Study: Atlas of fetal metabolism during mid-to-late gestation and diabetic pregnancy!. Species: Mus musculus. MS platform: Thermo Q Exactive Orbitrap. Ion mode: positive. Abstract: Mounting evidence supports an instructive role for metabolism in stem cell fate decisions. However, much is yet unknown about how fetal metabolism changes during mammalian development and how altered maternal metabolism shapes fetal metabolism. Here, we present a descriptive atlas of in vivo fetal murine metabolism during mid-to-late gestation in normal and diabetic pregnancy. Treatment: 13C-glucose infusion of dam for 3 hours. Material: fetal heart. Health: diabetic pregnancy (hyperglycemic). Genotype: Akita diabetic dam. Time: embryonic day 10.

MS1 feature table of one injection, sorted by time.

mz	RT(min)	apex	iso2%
536.8645	18.28	5.1e3	-
367.9118	18.28	4.5e3	-
172.1700	18.28	4.0e3	-
306.9288	18.35	7.2e3	-
203.9562	18.52	3.8e4	-
126.0530	18.52	6.1e3	-
298.9224	18.52	5.1e3	-
89.0717	18.52	4.8e3	-
102.0136	18.58	8.5e3	-
305.9358	18.58	4.2e3	-
384.9060	18.65	7.3e3	-
243.0001	18.65	4.9e3	-
171.1496	18.70	2.3e5	-
143.0400	18.70	1.4e5	-
297.9606	18.70	3.3e4	-
212.1759	18.70	2.6e4	-
212.0118	18.70	2.5e4	-
239.0144	18.70	7.5e3	-
419.8935	18.70	5.0e3	-
161.9992	18.70	4.9e3	-
140.9594	18.70	4.3e3	-
331.9446	18.77	4.5e3	-
212.0752	18.82	7.9e3	-
355.9466	18.82	4.1e3	-
198.0172	18.88	4.7e3	-
278.9286	18.94	5.2e3	-
212.1779	19.00	3.4e4	-
223.9806	19.12	6.8e3	-
271.1438	19.18	2.1e4	-
240.0483	19.18	1.7e4	-
360.9028	19.25	5.5e3	-
352.9209	19.25	4.7e3	-
432.8879	19.25	4.5e3	-
153.0913	19.25	4.2e3	-
198.0015	19.30	4.2e4	-
217.9505	19.30	1.1e4	-
262.2382	19.30	4.1e3	-
212.0641	19.37	2.1e4	-
79.0145	19.37	5.5e3	-
189.1232	19.37	4.2e3	-
219.9833	19.42	3.9e4	-
212.1803	19.55	1.6e4	-
258.9290	19.60	5.9e3	-
299.9569	19.67	5.1e3	-
162.0709	19.72	2.4e4	-
120.0241	19.72	2.0e4	-
316.9916	19.72	9.4e3	-
355.9468	19.72	4.4e3	-
212.0604	19.78	2.6e4	-
188.1762	19.78	2.0e4	-
200.1287	19.78	4.2e3	-
343.8953	19.78	4.1e3	-
212.1317	19.84	1.9e4	-
538.8406	19.84	6.3e3	-
177.0862	19.84	4.9e3	-
212.0513	19.90	9.2e3	-
144.0433	19.90	7.0e3	-
139.0506	19.90	4.5e3	-
180.0448	19.96	2.9e4	-
218.9847	20.02	1.1e4	-
262.1441	20.02	4.3e3	-
171.1734	20.02	4.1e3	-
359.9225	20.07	1.0e4	-
119.0861	20.07	4.3e3	-
274.9444	20.14	2.3e4	-
124.0416	20.14	1.2e4	-
214.9400	20.14	5.6e3	-
200.1841	20.19	6.3e3	-
319.9299	20.19	5.6e3	-
212.1287	20.25	2.9e4	-
212.0533	20.25	1.4e4	-
212.0753	20.25	7.4e3	-
79.0297	20.25	5.6e3	-
215.1029	20.25	5.2e3	-
277.9740	20.25	4.5e3	-
178.9567	20.25	4.5e3	-
273.9605	20.31	7.1e4	-
277.9579	20.31	1.5e4	-
257.9680	20.31	9.6e3	-
174.1605	20.31	6.9e3	-
251.9938	20.31	5.6e3	-
305.9358	20.31	4.0e3	-
171.1495	20.37	2.3e5	-
294.0256	20.37	1.8e4	-
212.0166	20.37	1.6e4	-
222.9466	20.37	9.7e3	-
274.9599	20.37	8.6e3	-
118.1208	20.37	4.4e3	-
164.0672	20.43	1.3e5	-
166.0649	20.48	1.9e4	-
453.9033	20.48	1.2e4	-
437.9256	20.48	8.8e3	-
415.9171	20.48	4.7e3	-
161.0505	20.48	4.4e3	-
445.0561	20.48	4.1e3	-
180.0032	20.54	8.7e3	-
275.9572	20.54	5.7e3	-
295.0096	20.54	4.8e3	-
321.9132	20.60	6.7e3	-
199.0147	20.60	4.7e3	-
198.9623	20.65	8.5e3	-
335.9075	20.65	7.3e3	-
275.9786	20.65	6.5e3	-
212.1121	20.65	6.2e3	-
400.8829	20.65	5.7e3	-
191.1110	20.65	4.4e3	-
277.9708	20.77	4.7e3	-
145.0192	20.83	1.8e4	-
143.0488	20.83	9.9e3	-
212.1166	20.83	7.4e3	-
212.0641	20.89	2.0e4	-
437.8995	20.89	7.2e3	-
224.9416	20.89	4.5e3	-
462.1470	20.95	5.1e3	-
161.9992	20.95	4.3e3	-
379.8995	21.00	4.3e3	-
161.0369	21.00	4.3e3	-
212.1752	21.06	2.8e4	-
167.1070	21.06	4.0e3	-
315.1588	21.11	4.8e3	-
212.0608	21.17	2.7e4	-
259.9633	21.23	7.3e3	-
282.9257	21.23	7.0e3	-
260.9436	21.23	5.3e3	-
130.9332	21.23	4.4e3	-
244.1182	21.23	4.2e3	-
171.1495	21.29	2.4e5	-
212.1042	21.29	1.9e4	-
300.9236	21.29	1.5e4	-
174.9475	21.29	4.7e3	-
212.0914	21.35	5.1e4	-
212.0140	21.35	3.1e4	-
212.1269	21.35	2.3e4	-
125.0384	21.35	1.3e4	-
203.0071	21.35	1.3e4	-
297.9488	21.41	6.2e3	-
79.0297	21.41	5.4e3	-
197.0174	21.46	8.8e4	-
216.0483	21.46	2.7e4	-
233.9681	21.46	2.2e4	-
163.0298	21.46	1.9e4	-
212.1329	21.46	1.3e4	-
347.9818	21.46	6.0e3	-
292.9086	21.46	4.0e3	-
212.1782	21.52	3.3e4	-
142.0059	21.52	2.4e4	-
219.9715	21.52	1.2e4	-
245.0202	21.52	9.3e3	-
341.9385	21.52	8.6e3	-
140.0215	21.52	7.4e3	-
254.0640	21.52	4.7e3	-
198.0171	21.58	5.0e3	-
175.9904	21.58	4.5e3	-
253.9671	21.58	4.1e3	-
274.9943	21.64	2.9e4	-
196.9674	21.64	1.5e4	-
346.9824	21.70	3.5e4	-
138.0709	21.70	1.1e4	-
263.9611	21.75	9.2e3	-
212.1183	21.75	7.4e3	-
212.1121	21.75	6.0e3	-
271.0908	21.75	5.0e3	-
150.0765	21.75	4.7e3	-
252.9912	21.75	4.2e3	-
195.9833	21.87	4.3e4	-
173.0174	21.87	3.6e4	-
162.0457	21.87	7.9e3	-
155.9905	21.87	7.7e3	-
124.0442	21.87	4.5e3	-
355.9471	21.87	4.3e3	-
80.0214	21.87	4.0e3	-
174.0014	21.93	3.8e4	-
212.1298	21.93	2.8e4	-
199.9965	21.93	2.5e4	-
178.9691	21.93	1.5e4	-
225.0208	21.93	8.0e3	-
119.0401	21.98	1.1e5	-
269.0050	21.98	1.8e4	-
165.0679	21.98	1.6e4	-
260.9979	21.98	1.5e4	-
375.9259	21.98	9.0e3	-
304.9870	21.98	6.5e3	-
450.0115	21.98	5.6e3	-
125.0198	21.98	4.8e3	-
223.0509	21.98	4.7e3	-
325.9610	22.04	1.1e4	-
88.0586	22.04	9.2e3	-
212.0633	22.10	2.9e4	-
139.0297	22.10	9.8e3	-
174.0138	22.10	7.8e3	-
123.0076	22.10	7.7e3	-
79.0145	22.10	5.4e3	-
164.0250	22.10	4.6e3	-
397.9075	22.10	4.1e3	-
250.9946	22.16	5.3e4	-
212.1757	22.16	3.0e4	-
251.9786	22.16	2.7e4	-
247.9835	22.16	2.3e4	-
215.9741	22.16	2.0e4	-
95.0403	22.16	1.3e4	-
